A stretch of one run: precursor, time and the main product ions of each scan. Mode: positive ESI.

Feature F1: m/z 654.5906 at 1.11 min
Mass | Relative intensity
196.1302 | 8770
210.1494 | 10000
214.0872 | 9727
228.1217 | 4705
441.1939 | 4043
458.9283 | 2576
518.1434 | 2764
527.3000 | 2717
541.2366 | 5923
542.1933 | 2507
626.0956 | 2832
626.3853 | 3271
627.9905 | 2114
636.6277 | 3494

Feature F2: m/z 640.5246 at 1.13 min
Mass | Relative intensity
196.1186 | 10000
214.0863 | 4912
310.1664 | 1981
427.1798 | 955
444.9327 | 1541
508.1156 | 962
527.2419 | 2274
528.3089 | 1335
533.0533 | 953
578.1798 | 941
579.6387 | 1085
594.1005 | 939
612.3168 | 1814
630.3987 | 1039

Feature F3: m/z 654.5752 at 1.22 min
Mass | Relative intensity
196.1040 | 9751
210.0830 | 10000
228.1739 | 5024
315.1476 | 1522
341.1862 | 1511
384.3344 | 1715
441.2125 | 2148
511.4617 | 1542
527.1514 | 4668
541.2264 | 3313
583.2407 | 1464
607.8692 | 1401
608.2518 | 1512
626.2495 | 2068

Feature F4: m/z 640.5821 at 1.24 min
Mass | Relative intensity
187.0398 | 1066
196.1018 | 10000
214.1239 | 3503
310.1146 | 1582
314.0884 | 1273
328.9595 | 857
427.2772 | 2196
444.8479 | 1230
527.2623 | 3083
528.3610 | 1069
611.8845 | 1040
612.3735 | 1475
621.4259 | 1337
622.3373 | 1129

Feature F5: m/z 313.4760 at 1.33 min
Mass | Relative intensity
177.1742 | 608
187.1779 | 504
188.9283 | 406
204.9911 | 359
228.8968 | 356
229.2139 | 458
268.9640 | 433
269.1852 | 1471
278.8657 | 499
285.0530 | 701
286.7094 | 939
294.1829 | 1036
295.2406 | 933
296.3193 | 10000

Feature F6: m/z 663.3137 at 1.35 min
Mass | Relative intensity
218.1221 | 967
334.1211 | 1147
336.2197 | 2145
449.2285 | 2283
495.2395 | 4138
496.2375 | 2910
549.3066 | 4600
550.2524 | 1182
551.2754 | 10000
552.3164 | 3604
607.2986 | 9116
608.2202 | 2354
608.5233 | 1525
654.3992 | 1165

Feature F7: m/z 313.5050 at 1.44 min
Mass | Relative intensity
100.0392 | 540
103.0408 | 377
173.0321 | 346
202.9600 | 639
213.0989 | 592
227.1630 | 422
238.9907 | 1438
248.9905 | 450
250.9908 | 391
257.1064 | 1311
267.1297 | 775
269.2092 | 710
295.2092 | 498
296.2743 | 10000

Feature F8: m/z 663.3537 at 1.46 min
Mass | Relative intensity
336.1402 | 2142
439.2672 | 950
449.1559 | 1219
495.2359 | 4531
496.3091 | 2119
549.2734 | 2878
551.2611 | 7231
551.7072 | 950
552.3546 | 2544
552.9174 | 962
607.3509 | 10000
608.1815 | 1359
647.4714 | 878
654.3052 | 905

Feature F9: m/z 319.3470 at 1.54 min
Mass | Relative intensity
145.0849 | 949
181.9593 | 948
185.0452 | 1208
231.0089 | 2083
232.0632 | 1042
249.0789 | 1017
255.0501 | 1278
265.0754 | 2416
267.0331 | 2059
267.2267 | 1079
283.0378 | 5288
284.1266 | 1355
301.1029 | 10000
302.1232 | 2367

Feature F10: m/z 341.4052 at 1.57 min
Mass | Relative intensity
138.0526 | 4019
151.0534 | 4697
179.0509 | 4341
181.0844 | 4663
208.9279 | 4497
252.1514 | 7402
289.7100 | 5640
295.0751 | 5674
296.3298 | 5688
322.0411 | 10000
322.2566 | 8955
323.0529 | 4128
323.3715 | 6943
323.9591 | 6387

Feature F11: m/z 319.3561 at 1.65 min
Mass | Relative intensity
192.9865 | 861
203.0564 | 811
230.9641 | 3044
232.1022 | 1262
248.9050 | 928
255.1427 | 832
258.9883 | 1354
267.0501 | 1541
283.0812 | 10000
284.2213 | 1603
297.7718 | 988
300.0839 | 1078
301.0495 | 9111
302.1470 | 2247

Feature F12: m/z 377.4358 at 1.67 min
Mass | Relative intensity
157.0825 | 3923
159.0653 | 3311
171.0420 | 2788
197.1604 | 2124
223.1367 | 1968
233.0845 | 1587
237.1592 | 1226
249.1995 | 1129
250.1354 | 1729
251.1314 | 10000
253.2144 | 1947
279.2747 | 916
305.1741 | 2291
361.2399 | 1157

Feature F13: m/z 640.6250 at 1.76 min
Mass | Relative intensity
196.0724 | 10000
214.1037 | 3013
314.0939 | 1648
413.2670 | 772
427.0528 | 1653
427.2941 | 745
437.1175 | 773
459.9907 | 931
527.2769 | 1501
581.9990 | 856
605.3032 | 1236
613.2162 | 1055
621.9727 | 849
629.0289 | 1390

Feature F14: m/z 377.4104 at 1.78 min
Mass | Relative intensity
142.0682 | 1522
155.0106 | 2764
157.0364 | 5264
159.0328 | 2776
171.0703 | 3630
197.0418 | 1665
209.1467 | 2964
223.0589 | 1787
251.1477 | 10000
252.0638 | 4058
253.2183 | 4268
293.1967 | 1494
359.2037 | 1571
361.1502 | 1323

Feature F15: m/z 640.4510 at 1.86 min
Mass | Relative intensity
196.0826 | 10000
196.9599 | 1013
214.0848 | 3293
296.0844 | 1007
307.1186 | 1113
427.1682 | 1388
428.2768 | 1077
510.4907 | 1113
527.1777 | 2445
527.3536 | 2335
576.0060 | 1290
578.1478 | 1039
612.3219 | 1812
623.0217 | 1131

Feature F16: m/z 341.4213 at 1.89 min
Mass | Relative intensity
109.0815 | 3726
137.1125 | 4558
151.0531 | 4431
236.1782 | 3589
266.2093 | 3110
282.0219 | 4395
285.2273 | 10000
296.2179 | 6548
314.1472 | 5688
318.9326 | 5791
321.9911 | 6562
322.2710 | 6313
323.0347 | 6128
324.2133 | 3552

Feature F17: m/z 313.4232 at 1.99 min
Mass | Relative intensity
109.0841 | 1094
110.8966 | 883
137.1817 | 1084
145.0308 | 1721
159.0846 | 1733
172.0934 | 1028
253.1418 | 1322
257.3050 | 1617
261.2718 | 1475
267.1521 | 5068
277.1116 | 1832
295.1504 | 1285
295.8417 | 2006
296.2663 | 10000

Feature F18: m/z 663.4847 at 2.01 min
Mass | Relative intensity
334.1747 | 916
336.0941 | 3728
449.2502 | 976
495.2557 | 1765
515.8075 | 853
549.3049 | 3230
551.2756 | 10000
552.3391 | 6758
600.1489 | 1603
607.2699 | 8652
607.3953 | 1274
608.2609 | 3364
615.9219 | 936
645.2427 | 1115

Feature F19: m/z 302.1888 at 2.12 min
Mass | Relative intensity
157.1462 | 406
165.9275 | 393
217.0263 | 2097
229.1158 | 1114
230.9715 | 682
240.9594 | 1746
244.0024 | 496
244.1500 | 417
259.0533 | 593
264.9909 | 1155
265.1870 | 547
283.0897 | 10000
284.0760 | 5903
285.2271 | 2329

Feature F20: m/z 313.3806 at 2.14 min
Mass | Relative intensity
103.1348 | 1528
109.1257 | 2240
137.1472 | 1379
214.1377 | 3325
222.1154 | 1445
225.8972 | 1531
237.2718 | 1754
239.2372 | 2761
240.0865 | 2832
269.2093 | 2152
294.0219 | 1759
295.0153 | 1499
296.2738 | 10000
297.0559 | 5132

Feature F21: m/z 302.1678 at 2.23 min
Mass | Relative intensity
155.0531 | 1006
215.0841 | 2075
217.0259 | 1407
227.1466 | 1044
231.1156 | 2634
241.0440 | 1827
244.9594 | 825
257.0220 | 1021
260.7719 | 871
282.2273 | 1168
283.0754 | 10000
284.0619 | 7983
284.3250 | 1219
285.2196 | 3186

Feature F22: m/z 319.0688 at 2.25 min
Mass | Relative intensity
133.0286 | 714
181.0093 | 1556
204.9762 | 931
231.0153 | 2496
249.0389 | 1565
254.9674 | 933
257.0969 | 1476
264.9935 | 844
266.9671 | 2371
283.0630 | 8472
284.0804 | 1736
299.2584 | 2455
301.0264 | 10000
302.0974 | 2041

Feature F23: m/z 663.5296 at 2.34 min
Mass | Relative intensity
236.0481 | 1061
334.1260 | 1732
336.1241 | 2561
450.2229 | 1545
495.2022 | 2585
496.2525 | 1678
549.3019 | 1671
550.3177 | 1206
551.2705 | 10000
552.3058 | 3755
577.3935 | 987
607.3018 | 9243
607.5564 | 1283
608.2770 | 2374

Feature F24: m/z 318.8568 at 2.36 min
Mass | Relative intensity
173.0223 | 815
181.0487 | 842
230.9778 | 1970
249.0172 | 1053
257.0797 | 1113
267.0878 | 1707
283.0905 | 10000
284.1230 | 2517
290.0539 | 1354
299.0566 | 5020
300.1430 | 1241
301.0057 | 4780
301.2304 | 2194
302.1253 | 2529

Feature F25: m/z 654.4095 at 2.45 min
Mass | Relative intensity
196.1043 | 9875
209.9590 | 5738
210.1727 | 5428
214.1823 | 6379
310.0846 | 4784
338.2748 | 5621
505.8971 | 10000
541.0950 | 8990
547.8039 | 5497
593.2440 | 5394
606.8033 | 8456
617.8980 | 3814
635.7433 | 6896
638.3981 | 5318

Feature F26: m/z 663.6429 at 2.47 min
Mass | Relative intensity
336.1658 | 3965
354.1426 | 924
491.5283 | 1124
495.2631 | 5215
549.1653 | 1930
551.1907 | 9458
551.3596 | 1274
552.3005 | 4026
607.2885 | 10000
608.2538 | 2360
615.7355 | 1064
628.8616 | 957
647.1752 | 898
652.9621 | 1122

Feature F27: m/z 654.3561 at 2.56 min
Mass | Relative intensity
196.1013 | 10000
210.0891 | 5034
214.0526 | 4033
333.7094 | 2725
413.1471 | 3662
415.2721 | 5078
416.3031 | 3459
441.2094 | 3486
500.9593 | 3169
508.8049 | 2776
541.2993 | 7017
614.8885 | 2698
617.9286 | 2854
639.9914 | 4414

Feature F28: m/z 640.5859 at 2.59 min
Mass | Relative intensity
196.0871 | 10000
214.0443 | 5093
263.0355 | 1489
307.8656 | 1256
310.1119 | 2423
404.2729 | 1547
427.3000 | 2705
527.2007 | 2676
528.1504 | 1638
572.3361 | 1206
582.2419 | 1525
612.3407 | 1661
624.1157 | 1661
625.3969 | 1384

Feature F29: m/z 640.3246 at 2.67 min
Mass | Relative intensity
185.9229 | 5869
195.9951 | 9365
214.0803 | 10000
310.2719 | 4604
358.9924 | 5088
427.2235 | 9067
445.1616 | 4893
514.3711 | 5918
528.1943 | 5767
542.9122 | 4731
555.2093 | 5327
577.5808 | 4509
580.4923 | 5610
600.4064 | 5630

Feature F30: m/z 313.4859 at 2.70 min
Mass | Relative intensity
109.1496 | 1218
123.0891 | 876
124.8970 | 738
170.0841 | 626
226.2409 | 553
234.2716 | 618
238.2926 | 695
239.0690 | 714
255.0842 | 571
271.9905 | 567
277.1778 | 844
295.1271 | 1727
296.2803 | 10000
297.3655 | 742

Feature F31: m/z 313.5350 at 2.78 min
Mass | Relative intensity
109.1019 | 861
123.1203 | 723
125.0426 | 1133
161.0529 | 1028
173.0532 | 945
247.0221 | 778
254.1158 | 845
256.9908 | 1216
267.2392 | 1047
277.1041 | 2225
278.1466 | 754
279.1469 | 853
295.0622 | 2673
296.2281 | 10000

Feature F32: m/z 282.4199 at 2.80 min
Mass | Relative intensity
107.0932 | 3499
139.0842 | 2388
148.9904 | 2109
151.0959 | 5918
163.1230 | 4807
177.1307 | 2251
191.0843 | 2395
209.0840 | 3037
239.1153 | 2361
247.2033 | 7344
248.1324 | 2198
263.1578 | 7388
265.0763 | 10000
265.3008 | 4785

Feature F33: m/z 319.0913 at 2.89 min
Mass | Relative intensity
209.0219 | 977
224.8966 | 1240
231.0342 | 4229
247.9907 | 1051
260.8835 | 1469
265.0486 | 1708
272.1467 | 1125
283.1123 | 8394
284.0791 | 1317
289.0246 | 1147
290.0803 | 2345
299.1253 | 2878
301.0894 | 10000
302.0551 | 2852

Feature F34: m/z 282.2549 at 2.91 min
Mass | Relative intensity
134.9348 | 1186
135.1204 | 1093
139.0531 | 1135
160.0845 | 1594
165.2095 | 1675
177.2104 | 2367
191.0723 | 1630
195.1003 | 1376
223.0276 | 928
247.1986 | 10000
248.1734 | 1489
263.1494 | 4150
264.0738 | 1289
265.2294 | 8398

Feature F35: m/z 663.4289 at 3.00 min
Mass | Relative intensity
335.9799 | 1013
449.2318 | 1237
495.1948 | 4976
496.2718 | 3276
549.3043 | 1317
551.2578 | 9746
552.2795 | 3723
553.2598 | 1075
606.6683 | 1304
607.3121 | 10000
608.2823 | 3228
615.7178 | 1224
627.8674 | 1007
639.3344 | 1182

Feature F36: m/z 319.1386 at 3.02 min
Mass | Relative intensity
123.0940 | 745
169.2106 | 823
187.0842 | 750
230.9791 | 4021
241.1159 | 928
248.8125 | 830
249.0061 | 2678
265.1003 | 1621
283.0914 | 10000
284.1580 | 1796
299.0469 | 2014
299.2628 | 1157
301.1310 | 6880
302.1212 | 1072

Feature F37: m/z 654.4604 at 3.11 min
Mass | Relative intensity
196.1845 | 4500
210.0965 | 10000
214.1425 | 3171
228.0717 | 2625
334.2881 | 2395
430.0787 | 4001
528.0360 | 3760
589.8693 | 4260
591.1672 | 3508
592.8343 | 3445
609.6846 | 2440
616.1486 | 3516
626.4899 | 3757
637.4916 | 2717

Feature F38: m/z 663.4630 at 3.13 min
Mass | Relative intensity
335.9377 | 1155
336.1832 | 2869
495.1805 | 3113
495.4081 | 2255
496.2330 | 1736
549.2660 | 4453
551.2552 | 8125
552.3269 | 2343
599.2620 | 1433
607.3230 | 10000
608.4654 | 1221
616.1160 | 1885
619.1984 | 1190
627.0221 | 1262

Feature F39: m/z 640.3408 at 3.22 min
Mass | Relative intensity
186.0217 | 4219
196.0389 | 10000
214.0896 | 9072
427.2626 | 7646
447.0281 | 4102
470.7408 | 3940
546.0217 | 5259
563.8032 | 4543
583.9653 | 4907
592.9048 | 3743
604.0222 | 3958
612.2669 | 9673
621.1476 | 4414
623.1157 | 3767

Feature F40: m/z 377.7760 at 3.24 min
Mass | Relative intensity
143.0330 | 2883
157.0985 | 3574
171.1136 | 3408
182.1899 | 2299
197.9449 | 2209
249.0380 | 2808
251.1823 | 10000
252.1702 | 3320
293.1980 | 2698
296.1396 | 2477
309.1279 | 2020
357.9436 | 1864
358.9406 | 1989
361.1425 | 2273

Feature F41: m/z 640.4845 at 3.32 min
Mass | Relative intensity
196.1302 | 9880
214.0442 | 4509
426.7306 | 2761
427.1813 | 10000
527.2285 | 8840
539.0219 | 2883
544.8030 | 3108
560.0223 | 3053
565.4770 | 3526
602.9988 | 4001
605.8270 | 3603
612.1580 | 5478
620.9922 | 5339
622.7533 | 3252

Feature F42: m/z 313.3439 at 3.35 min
Mass | Relative intensity
113.0599 | 1903
137.0653 | 3486
143.0529 | 2444
151.0220 | 2162
155.9905 | 2720
168.9591 | 2454
217.1467 | 2852
221.1467 | 2571
243.0846 | 1941
277.1063 | 5996
294.0168 | 3545
295.1101 | 10000
295.8577 | 5615
297.6833 | 2289

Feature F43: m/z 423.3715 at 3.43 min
Mass | Relative intensity
198.0529 | 3760
245.2082 | 4167
265.1157 | 6870
310.0219 | 5698
335.1155 | 5986
362.8390 | 5786
378.2408 | 3621
388.1766 | 6455
391.0655 | 3396
401.0531 | 3521
401.4599 | 4480
405.0267 | 5527
406.1505 | 3855
407.0749 | 10000

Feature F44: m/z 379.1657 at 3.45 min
Mass | Relative intensity
157.1011 | 5913
159.1662 | 3372
171.0790 | 5757
185.0634 | 3396
212.1350 | 5034
213.1265 | 7837
252.1838 | 7773
252.8585 | 4473
253.1744 | 10000
269.1056 | 6528
293.1866 | 3416
334.0625 | 5693
361.0546 | 3840
362.2317 | 6484

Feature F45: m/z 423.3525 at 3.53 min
Mass | Relative intensity
249.9602 | 4668
290.9593 | 3022
322.9747 | 3892
351.0220 | 3164
361.1466 | 2959
378.1172 | 7085
379.2981 | 10000
392.0022 | 3997
400.7931 | 3162
404.3582 | 3657
404.6640 | 4927
405.0596 | 2974
407.1302 | 4299
416.2402 | 3418

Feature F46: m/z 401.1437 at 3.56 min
Mass | Relative intensity
133.0380 | 8740
145.0235 | 10000
163.0282 | 2773
177.0376 | 7075
195.0255 | 3469
207.0994 | 4927
215.0650 | 2949
251.0320 | 4026
295.0292 | 4004
313.0950 | 2847
357.1667 | 7524
382.0942 | 3345
383.0589 | 4507
384.0899 | 5894

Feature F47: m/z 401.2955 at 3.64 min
Mass | Relative intensity
133.0664 | 10000
145.0561 | 5405
177.1120 | 4316
195.1044 | 3325
207.0617 | 1760
239.1305 | 2360
244.1783 | 1665
251.1247 | 5190
295.1763 | 2075
313.1280 | 2046
314.1832 | 1696
357.1387 | 6021
365.2259 | 1941
384.1261 | 3335

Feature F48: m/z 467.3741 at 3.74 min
Mass | Relative intensity
223.0845 | 1570
284.1772 | 2512
334.0723 | 8486
419.1053 | 3420
422.0873 | 2094
423.2635 | 10000
424.1809 | 2148
430.1710 | 3159
431.0523 | 1644
432.0465 | 2399
432.8666 | 3052
448.0086 | 2524
449.0758 | 5684
450.1833 | 2067

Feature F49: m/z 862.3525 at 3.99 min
Mass | Relative intensity
578.2111 | 1627
599.8683 | 1996
600.8582 | 10000
601.8578 | 5801
606.9221 | 1660
627.9930 | 5928
628.9566 | 2383
629.9020 | 4116
744.4287 | 1748
800.1436 | 1923
813.8466 | 1676
822.2687 | 2463
826.8579 | 2087
843.1355 | 1672

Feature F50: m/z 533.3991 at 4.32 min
Mass | Relative intensity
177.0150 | 4138
215.0793 | 4631
221.0573 | 3540
239.1403 | 7012
283.0726 | 2588
284.9929 | 10000
294.2044 | 1642
294.9411 | 1699
340.1013 | 1812
426.9283 | 1862
445.2210 | 6978
489.2639 | 8867
514.8799 | 2249
515.1524 | 2708

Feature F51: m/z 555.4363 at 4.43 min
Mass | Relative intensity
223.9906 | 3684
261.1741 | 3630
467.2490 | 3914
476.2406 | 3022
491.2889 | 4832
493.1974 | 3745
496.8731 | 3235
511.3261 | 8745
517.9784 | 5371
528.7935 | 4482
531.1469 | 3611
536.0660 | 4121
537.0428 | 10000
538.1318 | 3748

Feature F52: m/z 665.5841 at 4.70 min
Mass | Relative intensity
221.1360 | 3384
239.1207 | 7476
283.0331 | 2812
303.0330 | 2844
383.2168 | 2844
458.1105 | 2515
471.1579 | 3145
552.2720 | 5840
577.2886 | 3154
585.9147 | 2424
608.2699 | 5244
621.2053 | 10000
646.0878 | 3757
647.0910 | 3079

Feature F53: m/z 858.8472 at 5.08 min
Mass | Relative intensity
407.1957 | 648
426.2010 | 732
427.0164 | 684
440.1047 | 2428
442.1514 | 649
472.1790 | 745
677.9709 | 646
724.5223 | 663
795.0735 | 861
797.4295 | 814
810.9710 | 677
826.8140 | 557
841.4297 | 10000
842.3862 | 4309

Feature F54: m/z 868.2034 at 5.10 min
Mass | Relative intensity
704.4088 | 298
705.3649 | 384
720.4275 | 494
721.3390 | 227
722.4248 | 1429
723.3835 | 756
850.4880 | 10000
851.4655 | 4502
865.5190 | 616
866.3934 | 865
866.5610 | 206

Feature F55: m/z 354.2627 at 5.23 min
Mass | Relative intensity
149.0564 | 421
173.0340 | 256
176.9392 | 1396
217.0041 | 3384
247.2127 | 208
292.0781 | 248
308.0681 | 203
309.0848 | 1659
310.0867 | 10000
311.0992 | 2983
326.0252 | 348
334.1252 | 216
336.1001 | 806
337.3683 | 317

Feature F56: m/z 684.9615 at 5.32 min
Mass | Relative intensity
354.1010 | 10000
355.0746 | 1309
599.2098 | 1119
619.0524 | 500
622.1263 | 612
647.1714 | 778
649.0579 | 1287
650.1719 | 427
665.1550 | 429
666.2565 | 4602
666.9918 | 786
667.3685 | 1743
668.2361 | 1575
669.3697 | 405

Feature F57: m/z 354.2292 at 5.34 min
Mass | Relative intensity
176.9597 | 839
216.9472 | 2966
237.0473 | 820
295.0816 | 2184
307.0731 | 1693
309.0596 | 1906
310.0876 | 10000
311.1076 | 4084
318.9962 | 947
334.1627 | 1359
335.0491 | 1628
336.0811 | 8506
337.1146 | 3562
341.0756 | 1813

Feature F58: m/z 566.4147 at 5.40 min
Mass | Relative intensity
273.9642 | 706
275.0023 | 829
291.9676 | 1691
293.0559 | 802
511.5499 | 906
511.8997 | 1545
512.1985 | 2284
512.7188 | 1317
513.1375 | 2175
529.4680 | 1343
530.1300 | 10000
531.1378 | 3313
548.2164 | 6919
549.2445 | 950

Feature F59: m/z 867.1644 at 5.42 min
Mass | Relative intensity
386.1205 | 355
394.2719 | 438
412.2969 | 3877
413.3324 | 1088
414.3787 | 720
504.0680 | 455
720.3909 | 10000
721.4276 | 4595
722.4091 | 5166
723.4085 | 1014
848.4484 | 423
850.4549 | 4167
864.4710 | 874
865.4882 | 384

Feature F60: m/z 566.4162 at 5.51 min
Mass | Relative intensity
291.9904 | 3608
309.0031 | 8149
453.0995 | 2925
512.2262 | 2494
518.9520 | 3479
529.2151 | 2756
530.1614 | 7041
531.1077 | 4531
546.8811 | 2837
547.2211 | 10000
548.1420 | 9258
549.0449 | 3918
549.2827 | 3625
550.1844 | 2363

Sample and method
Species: Fungi
MS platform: amaZon X
Preparation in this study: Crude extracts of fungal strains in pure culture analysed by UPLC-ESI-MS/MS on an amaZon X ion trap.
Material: crude extract of pure fungal culture
Setting: root endosphere isolate
Method: UPLC-ESI-MS/MS, amaZon X
Dataset: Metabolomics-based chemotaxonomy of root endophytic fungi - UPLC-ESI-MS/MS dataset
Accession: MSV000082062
